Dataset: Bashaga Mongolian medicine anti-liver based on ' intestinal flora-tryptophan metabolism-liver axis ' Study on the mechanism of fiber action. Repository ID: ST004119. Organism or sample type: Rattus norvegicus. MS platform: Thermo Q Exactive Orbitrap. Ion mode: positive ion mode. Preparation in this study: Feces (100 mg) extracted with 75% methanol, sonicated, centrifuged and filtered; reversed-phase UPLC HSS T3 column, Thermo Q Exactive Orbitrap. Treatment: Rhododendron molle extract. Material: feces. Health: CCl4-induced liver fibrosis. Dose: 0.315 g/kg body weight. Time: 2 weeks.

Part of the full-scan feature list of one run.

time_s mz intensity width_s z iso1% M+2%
391 299.2579 2.0e6 11 1 19 -
391 374.3629 1.2e6 6 - - -
391 620.3187 6.5e5 17 - - -
391 457.2543 6.4e5 15 1 24 -
391 551.3593 5.9e5 9 - - -
391 200.2470 3.8e5 78 - - -
391 401.3048 3.7e5 13 - - -
391 190.0499 3.2e5 26 - - -
391 397.2010 2.4e5 9 - - -
391 111.9847 2.3e5 84 - - -
391 549.3426 2.2e5 6 - - -
393 295.2266 2.3e6 11 1 21 -
393 437.1934 2.0e6 9 1 23 -
393 337.2348 1.1e6 15 1 18 -
393 432.2378 1.1e6 9 - - -
393 320.2946 1.1e6 9 - - -
393 460.2691 1.0e6 9 - - -
393 119.0857 8.3e5 15 - - -
393 319.1901 3.3e5 11 - - -
393 533.2927 3.0e5 9 - - -
393 184.0030 2.7e5 78 - - -
393 333.2422 2.5e5 9 - - -
393 298.2455 2.3e5 17 - - -
395 499.3392 8.5e5 13 - - -
395 451.0994 4.0e5 7 - - -
395 165.0910 3.7e5 11 - - -
395 323.2577 3.5e5 19 - - -
395 153.0110 2.1e5 82 - - -
395 434.3363 2.1e5 22 - - -
398 389.2683 2.4e6 9 1 26 -
398 411.2891 6.9e5 13 1 27 -
398 411.2500 6.0e5 9 1 32 -
398 268.2998 4.4e5 13 - - -
398 281.2950 4.3e5 13 - - -
398 272.2404 4.3e5 11 - - -
398 424.3420 3.2e5 11 - - -
398 403.2478 2.2e5 11 - - -
400 448.3243 2.2e6 11 1 42 -
400 295.1903 1.1e6 9 - - -
400 630.4051 8.3e5 13 1 27 -
400 488.3169 6.6e5 9 - - -
400 340.3208 5.9e5 11 - - -
400 445.3043 5.1e5 13 1 30 -
400 417.3362 4.8e5 11 - - -
400 301.2373 3.9e5 9 - - -
400 251.2003 2.8e5 13 - - -
400 242.2840 2.7e5 22 - - -
400 407.2956 2.7e5 9 - - -
400 599.3937 2.4e5 26 - - -
400 443.1496 2.3e5 9 - - -
400 488.3727 1.9e5 9 - - -
400 400.3295 1.9e5 11 - - -
402 473.3260 2.4e6 20 1 33 9
402 409.3098 1.1e6 11 1 26 -
402 774.4107 2.9e5 20 - - -
402 172.2059 2.5e5 84 - - -
402 414.3081 2.0e5 37 - - -
404 542.3166 1.2e6 11 1 22 -
404 399.2893 7.0e5 11 - - -
404 405.3111 6.8e5 15 1 30 -
404 445.2774 5.2e5 13 - - -
404 225.1484 3.4e5 11 - - -
404 515.3350 2.9e5 22 - - -
404 421.3098 2.7e5 13 - - -
406 407.3306 1.8e6 17 1 36 -
406 367.2995 1.4e6 11 1 32 -
406 356.3521 9.4e5 13 - - -
406 219.1379 8.2e5 15 - - -
406 461.3639 8.2e5 9 - - -
406 462.2587 7.8e5 20 1 23 -
406 358.3313 6.0e5 9 - - -
406 476.3729 4.9e5 9 - - -
406 207.1744 3.3e5 31 - - -
406 612.3220 3.2e5 20 - - -
406 227.1794 2.8e5 17 - - -
406 231.1743 2.7e5 24 - - -
406 700.4106 2.2e5 26 - - -
408 413.3414 2.4e6 11 1 35 -
408 328.3208 2.3e6 9 - - -
408 233.1535 2.1e6 9 - - -
408 247.1692 1.8e6 11 1 23 -
408 310.3102 1.7e6 9 - - -
408 187.1482 1.3e6 11 - - -
408 251.1640 1.2e6 9 - - -
408 377.3201 1.1e6 11 - - -
408 395.3308 1.0e6 15 1 33 -
408 201.1638 1.0e6 11 - - -
408 173.1326 1.0e6 11 - - -
408 665.4592 8.3e5 11 1 48 -
408 203.1795 8.2e5 11 - - -
408 422.2654 7.3e5 20 - - -
408 145.1012 7.0e5 13 - - -
408 235.1328 6.3e5 15 - - -
408 495.3079 6.1e5 13 - - -
408 494.3238 6.1e5 11 1 37 -
408 193.1588 5.9e5 15 - - -
408 231.1379 5.5e5 11 - - -
408 408.3112 5.3e5 7 - - -
408 265.1798 4.8e5 11 - - -
408 207.1379 4.2e5 13 - - -
408 412.3275 4.0e5 9 - - -
408 359.2579 3.8e5 9 - - -
408 185.1325 3.5e5 9 - - -
408 456.3537 3.4e5 13 - - -
408 205.1223 2.9e5 13 - - -
408 341.2473 2.9e5 20 - - -
408 245.1535 2.8e5 9 - - -
408 231.2108 2.8e5 15 - - -
408 120.0258 2.7e5 39 - - -
408 278.1961 2.7e5 87 - - -
408 663.4434 2.7e5 15 - - -
408 273.1845 2.6e5 13 - - -
408 259.1691 2.6e5 13 - - -
408 357.1669 2.6e5 9 - - -
408 205.1951 2.6e5 31 - - -
408 372.3105 2.4e5 15 - - -
408 315.2319 2.2e5 22 - - -
408 493.3135 2.1e5 20 - - -
408 535.3239 2.0e5 17 - - -
408 190.1672 2.0e5 13 - - -
408 327.2317 1.9e5 20 - - -
411 437.1934 1.4e6 9 - - -
411 452.2769 1.1e6 15 1 24 -
411 346.3103 1.1e6 11 1 27 -
411 105.0339 8.8e5 9 - - -
411 463.3415 4.4e5 15 - - -
411 327.2527 4.1e5 13 - - -
411 473.2889 3.3e5 17 - - -
411 291.2317 2.8e5 22 - - -
411 112.5195 2.0e5 33 - - -
413 326.3780 2.2e6 9 1 21 -
413 427.3207 2.0e6 11 1 26 -
413 514.3167 7.9e5 9 - - -
413 249.1849 6.5e5 13 - - -
413 401.3418 6.4e5 17 1 32 -
413 507.3085 6.3e5 39 - - -
413 335.2193 5.4e5 24 - - -
413 468.2594 4.3e5 11 - - -
413 367.2457 3.7e5 26 - - -
413 223.9884 3.6e5 80 - - -
413 319.2267 3.4e5 11 - - -
415 444.3687 1.0e6 9 - - -
415 516.4411 6.4e5 9 - - -
415 367.3358 4.5e5 28 - - -
415 241.0858 4.4e5 9 - - -
415 200.2279 3.9e5 37 - - -
415 311.6982 3.6e5 17 - - -
415 489.2981 3.1e5 34 - - -
415 353.3047 2.9e5 30 - - -
415 360.3472 2.7e5 9 - - -
415 631.3585 2.5e5 17 - - -
415 482.2935 2.4e5 15 - - -
415 451.3413 2.1e5 15 - - -
415 207.0174 2.0e5 50 - - -
415 573.3178 1.9e5 17 - - -
417 512.3736 9.1e5 7 - - -
417 493.2807 8.9e5 9 - - -
417 300.3259 8.8e5 13 1 17 -
417 442.2825 7.9e5 20 - - -
417 122.5473 6.2e5 91 - - -
417 515.2618 4.2e5 9 - - -
417 244.2271 3.0e5 46 - - -
417 430.3031 2.2e5 17 - - -
417 423.2703 2.1e5 17 - - -
417 268.2998 2.1e5 9 - - -
419 219.1743 1.6e6 13 - - -
419 400.3419 1.0e6 9 - - -
419 414.3726 6.0e5 9 - - -
419 580.3409 5.0e5 9 - - -
419 369.3152 2.4e5 20 - - -
421 325.2371 1.6e6 9 1 16 -
421 131.5336 9.7e5 61 - - -
421 251.1277 8.3e5 7 - - -
421 233.1899 8.2e5 11 - - -
421 391.3356 6.2e5 11 - - -
421 307.2266 5.5e5 9 - - -
421 397.3464 4.5e5 34 - - -
421 205.1587 4.3e5 24 - - -
421 132.5313 4.0e5 61 - - -
421 191.1794 4.0e5 34 - - -
421 309.2420 3.8e5 28 - - -
421 110.5221 3.6e5 11 - - -
421 261.2213 3.3e5 11 - - -
421 301.2525 2.9e5 13 - - -
421 153.9934 2.6e5 46 - - -
421 140.9913 2.1e5 80 - - -
424 455.3151 1.7e6 11 1 34 -
424 551.3590 1.4e6 9 - - -
424 573.3405 8.6e5 9 - - -
424 330.3365 8.4e5 9 - - -
424 337.2368 7.4e5 13 - - -
424 111.5222 6.7e5 60 - - -
424 427.2074 6.7e5 11 - - -
424 353.2686 6.4e5 11 - - -
424 277.1797 6.3e5 13 - - -
424 393.2613 3.5e5 15 - - -
424 339.2515 3.2e5 9 - - -
424 200.2296 3.2e5 28 - - -
424 263.2368 3.1e5 9 - - -
424 458.3710 3.1e5 13 - - -
